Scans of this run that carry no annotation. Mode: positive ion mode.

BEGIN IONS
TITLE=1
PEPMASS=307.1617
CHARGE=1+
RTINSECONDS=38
307.166 1
249.117 2
248.114 30
175.072 1
153.060 2
152.057 84
147.076 2
132.102 1
129.102 1
129.066 1
102.055 1
86.096 4
84.081 3
79.054 4
72.081 1
70.065 2
60.056 100
END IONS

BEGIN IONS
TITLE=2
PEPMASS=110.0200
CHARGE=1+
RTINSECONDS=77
97.010 3
96.009 14
90.948 2
88.023 10
88.004 3
87.004 100
86.006 4
79.018 15
77.999 5
72.937 3
70.013 1
56.965 8
END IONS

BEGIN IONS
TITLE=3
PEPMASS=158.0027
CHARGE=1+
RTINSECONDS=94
158.003 1
153.956 12
146.961 20
135.945 14
129.979 2
128.951 28
125.961 8
125.002 100
114.971 6
113.964 1
113.060 1
111.968 3
108.958 2
107.950 4
106.992 36
105.935 1
102.091 2
97.065 2
97.008 36
95.086 3
90.948 6
88.968 6
87.092 1
86.097 1
78.997 5
73.945 2
72.937 4
70.958 2
55.935 26
END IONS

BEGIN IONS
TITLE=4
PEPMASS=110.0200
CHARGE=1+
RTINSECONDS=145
97.010 2
96.009 12
90.948 2
88.023 9
88.004 3
87.004 100
86.006 4
79.018 12
77.999 5
72.937 3
70.013 1
56.965 8
END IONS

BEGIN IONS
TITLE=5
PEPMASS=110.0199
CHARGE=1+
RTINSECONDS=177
97.010 2
96.009 13
90.948 2
88.023 8
88.004 3
87.004 100
86.006 3
79.018 10
77.999 5
72.937 3
70.013 1
56.965 7
END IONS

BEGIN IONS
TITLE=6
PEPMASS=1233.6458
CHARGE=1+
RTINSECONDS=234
640.315 10
639.313 80
617.328 28
515.231 3
514.228 65
492.246 4
482.207 3
470.237 23
390.148 5
389.145 69
346.160 5
345.155 100
327.169 4
315.167 5
281.163 3
224.066 47
212.066 32
202.083 23
190.084 13
148.073 9
129.946 2
70.065 2
END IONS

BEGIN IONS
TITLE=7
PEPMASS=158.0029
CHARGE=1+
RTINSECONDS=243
158.003 2
153.956 7
146.961 14
135.945 13
128.951 19
125.961 5
125.002 100
117.959 1
114.971 4
108.958 1
107.950 1
106.992 37
102.091 4
97.991 1
97.065 1
97.008 35
95.085 1
90.976 6
90.948 4
88.969 4
78.997 6
73.945 1
72.937 3
69.070 1
60.045 5
56.965 5
55.935 18
END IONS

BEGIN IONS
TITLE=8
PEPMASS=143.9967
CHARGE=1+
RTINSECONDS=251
122.019 21
121.966 6
120.981 3
120.024 4
102.970 6
97.028 4
97.008 2
91.028 2
90.020 2
89.021 1
88.023 70
84.960 24
81.014 3
80.016 2
79.018 100
70.013 13
56.965 13
END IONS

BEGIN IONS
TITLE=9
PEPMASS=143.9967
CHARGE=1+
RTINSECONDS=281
122.019 13
121.966 6
120.981 2
120.024 2
102.970 4
97.028 3
97.008 1
91.028 1
90.020 2
89.021 1
88.023 64
84.960 15
81.014 3
80.016 2
79.018 100
70.013 12
61.008 1
56.965 12
END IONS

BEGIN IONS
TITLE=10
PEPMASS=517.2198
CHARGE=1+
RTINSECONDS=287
517.220 13
477.777 11
477.272 10
403.076 3
201.124 3
147.118 3
142.939 100
129.132 2
120.081 3
86.096 3
84.081 3
82.866 3
END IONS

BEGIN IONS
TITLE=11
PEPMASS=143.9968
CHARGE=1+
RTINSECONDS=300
122.019 12
121.966 7
120.981 2
120.024 1
102.970 3
97.028 3
91.028 2
90.020 2
89.021 1
88.023 68
84.960 12
81.014 3
80.016 2
79.018 100
70.013 11
56.965 11
END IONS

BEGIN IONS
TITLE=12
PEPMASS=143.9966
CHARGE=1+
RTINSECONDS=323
122.019 8
121.966 9
120.981 1
102.970 2
100.033 1
97.028 3
91.028 2
90.020 1
89.021 1
88.023 67
84.960 8
81.014 3
80.016 2
79.018 100
70.013 11
62.929 1
56.965 12
END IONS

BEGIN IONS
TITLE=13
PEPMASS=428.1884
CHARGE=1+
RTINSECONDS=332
364.147 6
359.141 10
346.135 2
342.134 8
341.130 100
324.123 2
323.119 26
305.107 3
261.174 1
243.163 1
213.969 1
208.964 2
195.958 1
190.953 47
172.943 58
154.932 16
136.921 5
56.965 5
END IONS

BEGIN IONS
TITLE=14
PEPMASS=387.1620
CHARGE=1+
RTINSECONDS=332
364.146 4
359.141 9
342.134 7
341.130 100
324.123 2
323.120 24
305.107 3
261.173 2
254.212 2
243.163 2
213.969 2
208.964 3
195.958 3
190.953 77
172.943 86
154.932 23
136.921 6
57.070 2
56.965 10
END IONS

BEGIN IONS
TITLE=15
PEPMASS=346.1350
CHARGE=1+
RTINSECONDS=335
341.131 62
330.268 4
323.119 19
281.924 3
238.287 3
208.964 3
190.953 100
172.943 83
154.932 12
129.047 3
123.974 3
120.957 5
120.871 3
95.086 4
85.038 3
83.049 3
57.070 3
56.965 6
END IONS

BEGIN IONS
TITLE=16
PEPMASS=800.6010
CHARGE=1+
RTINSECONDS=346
653.157 7
439.290 6
409.315 10
408.312 42
374.276 23
373.274 59
365.240 13
357.275 7
356.267 28
355.263 100
338.256 7
337.251 30
256.712 7
END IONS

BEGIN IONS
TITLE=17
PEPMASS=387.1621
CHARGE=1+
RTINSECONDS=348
369.307 6
368.302 20
364.147 6
359.142 12
351.296 5
350.293 13
342.131 8
341.131 100
323.120 29
305.110 4
296.245 3
254.212 9
240.183 5
208.964 2
200.152 2
195.959 2
190.953 85
185.133 2
172.943 88
159.117 2
154.932 18
147.117 2
145.101 2
136.922 5
134.019 7
121.101 2
114.099 4
113.096 13
109.101 2
107.085 2
95.086 2
81.070 2
67.055 2
60.056 6
57.034 2
56.965 9
END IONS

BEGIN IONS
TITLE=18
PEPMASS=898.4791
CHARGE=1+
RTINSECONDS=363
875.112 4
802.501 20
801.496 100
731.288 3
647.168 4
626.363 3
360.819 3
357.146 14
356.157 20
355.152 67
334.158 10
333.164 18
332.160 25
316.185 28
294.201 3
280.969 3
219.956 3
142.939 4
133.086 4
89.060 13
89.055 4
63.088 3
END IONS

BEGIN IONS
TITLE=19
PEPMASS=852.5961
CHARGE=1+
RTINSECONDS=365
582.387 10
581.383 65
537.392 5
519.381 1
511.414 2
493.403 6
492.337 2
399.216 13
381.206 1
373.237 1
355.227 1
351.195 3
346.190 5
337.215 2
329.182 6
328.179 100
311.171 4
310.168 58
303.202 2
302.199 30
285.192 5
284.189 82
282.173 4
266.178 7
261.173 1
259.158 8
254.211 5
243.163 1
241.147 9
239.131 2
90.055 4
56.965 3
END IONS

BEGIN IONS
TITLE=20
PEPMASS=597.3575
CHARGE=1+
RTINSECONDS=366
541.366 6
525.371 2
510.379 16
509.376 100
371.199 7
327.210 1
327.102 1
326.144 2
325.142 6
300.160 3
284.167 5
282.151 1
280.134 2
278.119 5
254.211 11
230.047 1
224.073 2
216.032 4
214.052 7
210.057 2
202.016 6
200.037 12
198.021 1
188.037 3
188.000 6
186.021 2
184.042 2
178.016 2
174.021 8
172.005 5
162.969 2
160.006 9
144.958 3
142.938 2
115.979 5
72.045 3
END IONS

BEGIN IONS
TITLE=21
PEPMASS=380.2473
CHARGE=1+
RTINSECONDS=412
380.242 1
375.242 4
358.235 3
357.231 36
356.193 1
345.238 31
340.224 6
339.221 62
339.187 2
338.185 5
321.246 1
321.210 24
195.122 1
89.060 1
80.948 100
END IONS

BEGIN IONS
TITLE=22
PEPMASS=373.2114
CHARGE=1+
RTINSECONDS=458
373.212 100
326.024 1
260.307 1
236.907 7
158.964 6
129.988 2
90.977 38
END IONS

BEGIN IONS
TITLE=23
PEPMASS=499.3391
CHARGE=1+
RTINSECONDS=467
499.339 100
481.327 2
227.955 1
226.952 23
158.964 21
90.977 28
END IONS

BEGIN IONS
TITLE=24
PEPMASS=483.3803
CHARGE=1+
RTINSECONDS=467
483.382 100
465.372 1
453.370 6
443.123 5
442.120 19
331.124 1
317.075 2
278.894 1
130.064 1
129.957 1
90.977 1
89.059 1
85.029 1
71.014 1
64.978 1
END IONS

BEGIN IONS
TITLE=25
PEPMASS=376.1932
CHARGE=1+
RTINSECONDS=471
376.191 3
353.178 14
336.169 12
335.167 100
333.150 9
331.135 5
283.097 2
266.095 2
265.089 2
233.219 1
180.994 1
174.805 1
158.964 5
103.954 1
90.977 15
87.053 1
END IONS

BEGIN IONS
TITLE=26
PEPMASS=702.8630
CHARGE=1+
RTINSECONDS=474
478.156 2
411.360 2
362.929 11
294.938 3
226.952 100
158.964 56
112.911 2
90.977 48
89.060 3
73.029 2
59.050 3
END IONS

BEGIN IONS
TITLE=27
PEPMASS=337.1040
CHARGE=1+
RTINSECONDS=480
337.104 100
261.939 6
179.835 6
158.964 7
131.147 6
121.094 7
90.977 23
80.948 8
END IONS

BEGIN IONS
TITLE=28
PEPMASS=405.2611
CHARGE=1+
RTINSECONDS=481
405.261 100
293.135 1
167.090 2
166.086 15
121.084 2
120.081 24
104.928 1
90.977 1
84.107 1
68.989 1
END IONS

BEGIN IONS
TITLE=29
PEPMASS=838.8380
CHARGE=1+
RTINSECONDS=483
835.150 3
772.734 3
644.212 3
430.914 12
362.927 17
264.859 2
226.952 100
158.964 40
90.977 33
89.926 2
77.898 2
58.038 2
57.060 2
END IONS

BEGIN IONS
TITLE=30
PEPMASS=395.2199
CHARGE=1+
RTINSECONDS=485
395.217 8
367.198 13
354.195 6
349.188 55
331.178 100
330.181 8
313.167 33
305.711 6
209.084 14
203.022 13
199.026 13
195.068 9
191.020 13
189.005 70
187.027 9
185.048 6
185.010 8
181.052 11
177.006 25
174.990 61
173.011 47
170.995 6
167.036 10
158.995 26
150.027 6
145.015 7
143.000 9
131.000 8
116.984 24
116.972 29
90.977 11
END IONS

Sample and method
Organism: Homo sapiens
Mass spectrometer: Q Exactive
Preparation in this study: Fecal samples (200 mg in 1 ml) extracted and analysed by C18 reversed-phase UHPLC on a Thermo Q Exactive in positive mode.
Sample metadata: treatment: stored dry (no buffer); method: C18 RP UHPLC positive, Q Exactive; material: stool
Dataset: Neurogerm Core buffer-stored samples.
